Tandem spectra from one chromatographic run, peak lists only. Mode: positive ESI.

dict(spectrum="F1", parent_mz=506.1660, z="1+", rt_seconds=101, peakList={137.0597: 3, 146.0600: 16, 155.0702: 10, 172.0392: 100, 173.0429: 6, 190.0497: 7})

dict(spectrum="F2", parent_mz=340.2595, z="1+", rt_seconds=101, peakList={61.0113: 2, 64.8846: 9, 64.8883: 3, 69.0705: 13, 79.0547: 3, 96.0812: 75, 97.0655: 3, 113.1075: 30, 114.0916: 81, 134.9567: 2, 209.1649: 100, 210.1684: 7, 226.1911: 8, 227.1751: 46, 227.1956: 3, 228.1580: 7, 228.1791: 3, 322.2485: 33, 340.2588: 55})

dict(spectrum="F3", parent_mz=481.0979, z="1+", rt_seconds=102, peakList={69.0341: 3, 153.0182: 100, 153.0532: 3, 154.0218: 5, 175.0391: 5, 177.0544: 2, 179.0341: 2, 181.0490: 2, 187.0392: 2, 191.0338: 17, 193.0492: 6, 195.0287: 15, 197.0444: 11, 205.0495: 11, 207.0648: 6, 209.0446: 5, 215.0346: 3, 217.0498: 2, 219.0648: 9, 221.0442: 5, 223.0243: 2, 223.0599: 6, 233.0443: 24, 235.0600: 6, 245.0442: 9, 247.0599: 6, 251.0545: 5, 263.0549: 14, 275.0555: 2})

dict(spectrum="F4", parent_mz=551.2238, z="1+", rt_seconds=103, peakList={109.0284: 2, 137.0597: 4, 139.9942: 2, 146.0600: 19, 153.0181: 3, 155.0701: 9, 172.0393: 100, 190.0487: 8, 207.0221: 2, 251.2753: 2})

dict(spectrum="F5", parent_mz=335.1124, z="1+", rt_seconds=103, peakList={69.0339: 4, 116.0494: 5, 139.0389: 60, 146.0600: 16, 147.0632: 3, 148.0393: 4, 163.0390: 4, 167.0702: 100, 168.0736: 4, 172.0391: 66, 173.0426: 16, 177.0542: 12})

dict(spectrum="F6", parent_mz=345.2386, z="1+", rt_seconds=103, peakList={69.0706: 3, 96.0812: 8, 114.0916: 100, 115.0756: 4, 132.1020: 16, 137.0600: 6, 227.1753: 8, 228.1594: 61, 229.1628: 3, 245.1861: 15, 327.2277: 25})

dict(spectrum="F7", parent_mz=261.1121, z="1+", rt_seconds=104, peakList={65.0566: 7, 67.0549: 4, 69.0341: 8, 95.0495: 29, 95.0860: 4, 105.0702: 4, 119.0858: 6, 121.0652: 2, 123.0805: 100, 124.0843: 5, 129.0698: 2, 131.0852: 8, 135.0806: 4, 143.0856: 10, 145.1011: 6, 147.0805: 4, 156.0932: 19, 157.1009: 2, 159.1172: 5, 171.1167: 35, 173.0961: 2, 175.0761: 4, 175.1116: 5, 181.1007: 9, 184.0887: 7, 187.1107: 7, 189.1279: 6, 192.9623: 4, 197.0960: 4, 199.1116: 64, 200.1156: 2, 215.1065: 11, 217.1219: 9})

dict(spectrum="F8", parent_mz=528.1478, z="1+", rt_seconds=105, peakList={78.8753: 6, 90.0253: 6, 93.8644: 6, 188.1109: 7, 230.0427: 7, 339.1046: 15, 374.0839: 9, 381.1160: 47, 392.3104: 7, 528.1479: 100})

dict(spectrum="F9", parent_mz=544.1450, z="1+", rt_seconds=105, peakList={56.9964: 5, 66.0470: 5, 140.0809: 5, 141.0521: 5, 157.1478: 5, 169.0476: 39, 170.0211: 36, 184.0375: 9, 185.0447: 6, 230.0425: 54, 272.0527: 11, 284.1601: 5, 355.0983: 7, 358.0902: 21, 374.0847: 27, 397.1100: 12, 544.1424: 100})

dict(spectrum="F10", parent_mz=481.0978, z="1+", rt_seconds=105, peakList={65.0557: 3, 65.0587: 13, 81.0338: 4, 85.0287: 4, 125.0595: 3, 137.0594: 11, 153.0181: 100, 153.0542: 21, 154.0213: 3, 167.0334: 4, 175.0391: 3, 177.0189: 2, 177.0547: 2, 191.0336: 12, 195.0280: 11, 197.0440: 8, 205.0496: 9, 207.0298: 2, 209.0442: 18, 219.0651: 5, 223.0598: 7, 233.0445: 12, 235.0591: 2, 245.0447: 4, 247.0597: 4, 263.0546: 10, 275.0540: 4})

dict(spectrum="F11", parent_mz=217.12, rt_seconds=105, peakList={61.0113: 14, 79.0216: 2, 95.0494: 2, 123.0804: 2, 139.0001: 7, 156.0933: 4, 157.0108: 100, 158.0132: 2, 171.1165: 9, 174.9848: 3, 199.0038: 3, 199.1115: 16, 217.1224: 3})

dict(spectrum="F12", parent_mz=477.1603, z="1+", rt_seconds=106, peakList={69.0342: 9, 71.0497: 43, 85.0287: 41, 87.9727: 5, 110.9987: 6, 151.0392: 6, 169.0493: 100, 181.0493: 7, 193.0495: 25, 211.0601: 8, 235.0599: 8, 379.0612: 6, 459.2917: 21})

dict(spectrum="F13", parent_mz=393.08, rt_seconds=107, peakList={57.0706: 10, 73.8804: 5, 80.9433: 5, 96.0817: 6, 149.0232: 100, 150.0269: 39, 294.0215: 7, 393.0780: 50})

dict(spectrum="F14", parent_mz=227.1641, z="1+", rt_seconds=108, peakList={57.0343: 15, 67.0549: 11, 69.0341: 13, 69.0706: 18, 71.0497: 14, 81.0705: 17, 83.0497: 16, 85.0653: 44, 93.0703: 17, 95.0860: 18, 107.0859: 68, 109.1014: 52, 111.0809: 13, 119.0856: 12, 121.0650: 13, 121.1014: 70, 123.1170: 11, 125.0962: 16, 131.0856: 34, 133.1013: 17, 135.0809: 13, 135.1169: 19, 137.0961: 40, 139.1116: 10, 145.1014: 18, 149.0962: 41, 149.1326: 29, 151.1117: 100, 163.1118: 13, 163.1480: 14, 167.0042: 14, 167.1069: 17, 173.1324: 29, 191.1068: 23, 191.1431: 35, 209.1167: 12})

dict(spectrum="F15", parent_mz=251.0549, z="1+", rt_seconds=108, peakList={119.0493: 7, 145.0284: 4, 147.0441: 13, 149.0600: 5, 161.0599: 2, 162.0309: 4, 163.0388: 4, 173.0233: 7, 175.0390: 19, 177.0547: 34, 178.0585: 2, 190.0262: 7, 191.0339: 39, 192.0404: 4, 205.0496: 100, 206.0534: 7, 218.0209: 4, 219.0288: 36, 220.0325: 2, 223.0594: 3, 233.0445: 70, 234.0477: 5, 251.0549: 3})

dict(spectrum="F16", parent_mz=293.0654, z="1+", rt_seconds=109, peakList={55.0186: 7, 85.0290: 6, 147.0440: 4, 159.0442: 21, 175.0392: 10, 176.0469: 8, 177.0545: 9, 179.0341: 12, 187.0390: 22, 191.0339: 8, 191.0702: 8, 193.0496: 18, 195.0289: 14, 199.0390: 7, 203.0340: 10, 204.0417: 18, 205.0496: 23, 207.0289: 24, 207.0649: 5, 215.0340: 43, 216.0409: 8, 217.0494: 8, 219.0653: 61, 221.0446: 29, 223.0601: 5, 229.0498: 8, 232.0367: 18, 233.0445: 23, 243.0289: 100, 244.0355: 19, 247.0601: 55, 257.0444: 9, 260.0316: 26, 263.0550: 45, 275.0550: 38, 293.0655: 26})

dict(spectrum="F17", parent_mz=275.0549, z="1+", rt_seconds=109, peakList={55.0186: 16, 131.0493: 16, 159.0441: 57, 171.0441: 33, 173.0595: 7, 176.0469: 15, 177.0547: 18, 179.0341: 17, 186.0316: 8, 187.0391: 47, 188.0469: 13, 191.0702: 20, 199.0391: 70, 201.0541: 20, 203.0705: 9, 204.0418: 29, 205.0496: 33, 207.0290: 25, 214.0263: 9, 215.0339: 59, 216.0415: 43, 217.0488: 10, 218.0211: 8, 219.0652: 71, 229.0497: 100, 230.0559: 17, 231.0654: 7, 232.0367: 39, 233.0444: 31, 243.0288: 61, 244.0352: 9, 247.0601: 75, 257.0444: 84, 260.0316: 83, 261.0354: 7, 275.0550: 96})

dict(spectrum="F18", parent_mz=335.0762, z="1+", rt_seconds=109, peakList={75.0448: 3, 159.0441: 6, 161.0235: 3, 171.0443: 5, 176.0470: 13, 177.0547: 4, 179.0343: 13, 187.0394: 16, 189.0186: 11, 190.0261: 6, 191.0345: 4, 199.0394: 29, 204.0422: 25, 205.0498: 24, 215.0342: 17, 216.0420: 13, 217.0141: 7, 217.0486: 5, 219.0655: 12, 221.0451: 6, 229.0500: 21, 231.0293: 28, 231.0637: 4, 232.0365: 5, 233.0449: 67, 234.0483: 4, 243.0289: 11, 247.0605: 53, 248.0636: 3, 257.0448: 29, 261.0396: 9, 275.0554: 100, 276.0585: 7, 289.0711: 21, 293.0654: 7, 335.0765: 19})

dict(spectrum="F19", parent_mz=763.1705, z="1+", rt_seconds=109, peakList={67.0776: 3, 93.8859: 3, 128.0459: 3, 309.0471: 15, 318.9879: 3, 378.1743: 4, 393.0798: 100, 451.8787: 3, 515.8851: 3, 540.5909: 4})

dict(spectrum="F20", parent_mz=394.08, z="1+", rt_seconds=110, peakList={58.9808: 3, 59.9147: 3, 63.9200: 52, 63.9236: 8, 70.0533: 3, 121.0077: 6, 126.0841: 4, 145.0077: 46, 159.0237: 15, 163.0183: 15, 175.0183: 5, 177.0338: 8, 205.0292: 5, 250.0054: 19, 253.9999: 14, 262.0035: 4, 268.0170: 4, 269.0266: 4, 278.0000: 100, 280.0172: 4, 290.0006: 32, 292.0151: 16, 293.0242: 8, 296.0102: 52, 311.0344: 36, 320.0102: 6, 394.0841: 4})

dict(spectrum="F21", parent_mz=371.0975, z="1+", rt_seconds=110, peakList={85.0290: 58, 103.0393: 22, 133.0285: 19, 150.0314: 6, 159.0441: 14, 175.0392: 7, 177.0180: 34, 177.0542: 15, 181.0495: 66, 187.0391: 14, 191.0342: 41, 193.0501: 18, 195.0292: 18, 197.0445: 34, 199.0392: 14, 203.0711: 6, 205.0497: 97, 207.0297: 6, 209.0445: 33, 215.0337: 24, 219.0290: 21, 219.0653: 50, 221.0452: 30, 223.0614: 8, 229.0501: 17, 233.0447: 100, 235.0604: 6, 243.0286: 29, 247.0602: 73, 251.0562: 22, 257.0448: 20, 260.0308: 17, 263.0541: 28, 275.0553: 76, 293.0651: 21, 335.0770: 6})

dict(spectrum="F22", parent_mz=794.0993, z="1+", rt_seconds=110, peakList={64.9150: 3, 209.0448: 2, 215.9717: 2, 233.0451: 3, 263.9711: 3, 264.9795: 5, 266.9586: 12, 279.9669: 4, 280.9744: 4, 281.9818: 8, 282.9901: 7, 284.9702: 3, 287.9714: 2, 298.9849: 2, 303.9671: 3, 306.9525: 5, 307.9611: 11, 308.9685: 2, 320.9928: 4, 321.9769: 54, 322.9848: 100, 323.9876: 4, 333.9771: 8, 334.9845: 14, 335.9923: 4, 337.0006: 2, 339.9878: 8, 340.9958: 10, 349.0006: 12, 352.9938: 2, 363.9880: 3, 364.9951: 9})

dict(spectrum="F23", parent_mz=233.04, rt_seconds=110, peakList={63.9085: 3, 103.0547: 2, 131.0492: 2, 145.0285: 5, 149.0598: 3, 159.0438: 3, 162.0312: 14, 165.0179: 2, 173.0234: 11, 176.0471: 3, 177.0547: 29, 178.0587: 3, 181.0492: 2, 190.0261: 26, 191.0302: 2, 201.0181: 2, 204.0414: 2, 205.0496: 100, 206.0532: 7, 218.0211: 10})

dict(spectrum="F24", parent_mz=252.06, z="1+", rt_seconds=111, peakList={119.0495: 8, 145.0281: 6, 147.0442: 15, 148.0473: 3, 149.0600: 7, 162.0310: 5, 163.0393: 4, 173.0233: 7, 175.0391: 19, 176.0428: 5, 177.0547: 34, 178.0584: 7, 190.0260: 6, 191.0339: 27, 192.0387: 7, 205.0496: 100, 206.0530: 29, 218.0208: 3, 219.0289: 34, 220.0323: 9, 233.0445: 62, 234.0478: 20})

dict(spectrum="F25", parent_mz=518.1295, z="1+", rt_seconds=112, peakList={85.0288: 4, 116.0497: 4, 145.0492: 4, 146.0601: 15, 148.0393: 4, 172.0392: 100, 173.0429: 6, 181.0496: 2, 191.0338: 2, 209.0444: 34, 210.0473: 2})

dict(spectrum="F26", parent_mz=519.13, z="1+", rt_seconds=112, peakList={85.0290: 4, 103.0391: 3, 116.0496: 5, 145.0496: 6, 146.0602: 14, 147.0635: 3, 148.0391: 3, 172.0393: 100, 173.0429: 18, 209.0445: 32, 210.0480: 7})

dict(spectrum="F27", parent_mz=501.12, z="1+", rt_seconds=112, peakList={116.0497: 8, 144.0444: 2, 172.0393: 100, 173.0428: 17, 177.0183: 3, 209.0444: 36, 210.0478: 6})

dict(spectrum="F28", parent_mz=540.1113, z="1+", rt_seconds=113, peakList={88.1092: 3, 170.0214: 43, 184.0355: 4, 216.0031: 12, 230.0441: 40, 231.0268: 11, 243.8272: 3, 260.0401: 3, 270.2085: 3, 272.0529: 43, 278.0009: 3, 298.0710: 3, 302.0618: 4, 309.0460: 6, 316.0800: 24, 332.0742: 100, 333.0762: 5, 351.0684: 12, 374.0994: 3, 388.7122: 3, 393.0795: 11, 525.0895: 6, 540.1115: 95})

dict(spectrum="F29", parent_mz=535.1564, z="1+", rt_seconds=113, peakList={85.0289: 4, 145.0495: 6, 146.0605: 12, 148.0394: 2, 172.0394: 100, 173.0427: 7, 209.0446: 43})

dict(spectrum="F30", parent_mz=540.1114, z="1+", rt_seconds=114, peakList={133.0080: 3, 135.0234: 4, 145.0080: 18, 163.0183: 5, 170.0214: 59, 171.0257: 5, 172.0387: 8, 184.0371: 4, 216.0032: 19, 230.0439: 45, 231.0252: 17, 231.0491: 3, 232.0197: 4, 248.0463: 3, 250.0311: 4, 260.0501: 34, 262.0302: 15, 272.0529: 62, 273.0573: 13, 278.0007: 11, 298.0693: 5, 309.0482: 9, 310.0475: 3, 311.0352: 13, 316.0793: 28, 317.0822: 4, 332.0741: 100, 332.1126: 4, 333.0788: 34, 351.0677: 19, 352.0724: 3, 393.0799: 11, 394.0851: 3, 494.3784: 4, 525.0870: 4, 540.1113: 93})

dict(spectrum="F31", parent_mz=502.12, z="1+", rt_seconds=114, peakList={116.0497: 10, 117.0531: 4, 144.0444: 2, 172.0394: 100, 173.0429: 66, 174.0452: 10, 177.0180: 3, 209.0445: 35, 210.0479: 26, 211.0496: 6})

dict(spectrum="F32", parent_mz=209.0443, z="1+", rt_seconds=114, peakList={121.0291: 2, 133.0282: 3, 146.0601: 1, 149.0232: 6, 150.0312: 17, 165.0548: 6, 177.0183: 39, 178.0214: 2, 181.0494: 11, 184.9693: 3, 185.9280: 4, 191.0329: 1, 191.0709: 2, 194.0210: 39, 195.0247: 2, 203.9384: 4, 209.0445: 100})

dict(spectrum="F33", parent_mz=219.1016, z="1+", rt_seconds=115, peakList={61.0111: 2, 129.0700: 12, 131.0496: 3, 131.0856: 25, 134.9562: 4, 137.0599: 2, 141.0699: 17, 144.0568: 2, 150.9513: 3, 157.0111: 4, 157.0647: 19, 158.0727: 7, 159.0067: 7, 159.0805: 26, 160.0515: 2, 161.0966: 3, 163.0747: 2, 169.0645: 15, 170.0725: 7, 174.0676: 45, 175.0751: 12, 186.0674: 13, 188.0833: 3, 189.0910: 100, 190.0944: 7, 191.1065: 6, 192.9617: 3, 201.0909: 37, 202.0950: 3, 219.1015: 41})

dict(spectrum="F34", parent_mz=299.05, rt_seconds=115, peakList={63.9339: 9, 63.9374: 65, 84.9605: 9, 98.9757: 43, 110.9757: 9, 114.0914: 5, 116.9860: 10, 128.9862: 6, 145.0520: 7, 146.0603: 8, 152.1326: 4, 158.9964: 4, 172.0395: 69, 173.0430: 5, 177.0186: 19, 181.0497: 5, 191.0333: 7, 203.9970: 5, 209.0444: 100, 210.0482: 4, 217.9896: 4, 220.0273: 8, 246.0071: 36, 258.0078: 7, 264.0169: 16, 267.9897: 4, 271.2898: 5, 283.0107: 6})

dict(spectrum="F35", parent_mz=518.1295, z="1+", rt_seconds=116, peakList={85.0289: 3, 116.0495: 3, 146.0601: 15, 172.0392: 100, 173.0417: 3, 191.0350: 2, 209.0443: 32, 281.1576: 2})

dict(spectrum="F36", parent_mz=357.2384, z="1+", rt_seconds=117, peakList={63.9498: 5, 63.9536: 3, 69.0706: 4, 85.0653: 21, 96.0810: 9, 112.0758: 3, 113.0599: 15, 113.1074: 2, 114.0915: 100, 115.0950: 3, 132.1019: 10, 190.1225: 7, 207.1496: 3, 208.1331: 22, 227.1752: 8, 228.1591: 22, 245.1859: 7})

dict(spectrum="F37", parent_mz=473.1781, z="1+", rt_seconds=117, peakList={71.9327: 4, 95.0082: 4, 137.0598: 6, 151.0388: 8, 157.9649: 4, 182.0902: 4, 189.0521: 5, 349.1057: 11, 367.1126: 10, 368.1231: 40, 369.1271: 5, 380.1219: 34, 383.1102: 7, 392.0221: 4, 398.1330: 100, 399.1385: 10, 443.1615: 6, 473.1763: 71})

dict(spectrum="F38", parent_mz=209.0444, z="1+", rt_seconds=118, peakList={83.0497: 1, 95.0858: 1, 107.0856: 1, 121.0285: 2, 121.1013: 1, 125.0964: 3, 133.0284: 3, 137.0595: 2, 139.0754: 1, 149.0232: 6, 149.0594: 2, 149.0959: 2, 150.0311: 18, 151.0376: 1, 151.1116: 1, 153.0542: 2, 165.0545: 6, 166.0258: 2, 167.9536: 1, 174.9843: 1, 177.0181: 38, 178.0213: 2, 181.0494: 13, 184.9690: 5, 185.9275: 4, 185.9639: 2, 186.9282: 1, 191.0337: 1, 191.1431: 1, 194.0208: 38, 195.0240: 2, 203.9384: 9, 209.0443: 100})

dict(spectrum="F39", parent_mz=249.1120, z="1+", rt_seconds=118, peakList={128.0621: 6, 129.0699: 22, 131.0855: 37, 133.0648: 6, 141.0698: 7, 143.0856: 10, 144.0568: 7, 145.0649: 8, 146.0727: 4, 157.0647: 16, 159.0804: 78, 160.0835: 5, 161.0960: 26, 169.0761: 6, 170.0722: 9, 171.0802: 18, 173.0597: 7, 174.0676: 4, 175.0754: 5, 187.0752: 58, 188.0801: 5, 189.0909: 29, 198.0671: 6, 199.0752: 11, 203.0702: 5, 204.0780: 36, 205.0849: 6, 206.0932: 5, 216.0778: 13, 218.0933: 5, 219.1018: 5, 221.0820: 4, 221.1166: 8, 231.1015: 21, 234.0886: 4, 249.1119: 100})

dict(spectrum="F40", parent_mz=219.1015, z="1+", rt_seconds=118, peakList={91.0547: 2, 129.0701: 16, 131.0495: 3, 131.0857: 29, 134.9562: 4, 137.0597: 2, 141.0699: 18, 144.0573: 3, 150.9511: 2, 157.0111: 3, 157.0648: 18, 158.0726: 7, 159.0066: 6, 159.0805: 29, 160.0520: 2, 161.0966: 3, 163.0751: 3, 169.0646: 14, 170.0726: 5, 174.0676: 48, 175.0751: 14, 186.0676: 12, 187.0747: 4, 188.0828: 3, 189.0910: 100, 190.0943: 8, 191.0702: 2, 191.1068: 7, 192.9622: 3, 201.0910: 40, 202.0945: 4, 219.1016: 41})

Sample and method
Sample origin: Euphorbiaceae
Acquired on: Q-Exactive Plus
Preparation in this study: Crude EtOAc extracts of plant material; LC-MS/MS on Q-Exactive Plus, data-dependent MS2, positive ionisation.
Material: plant crude extract
Extract: ethyl acetate
Method: Q-Exactive Plus, ddMS2, positive mode
Setting: New Caledonia
Study: New Caledonian Euphorbiaceae part2
Accession: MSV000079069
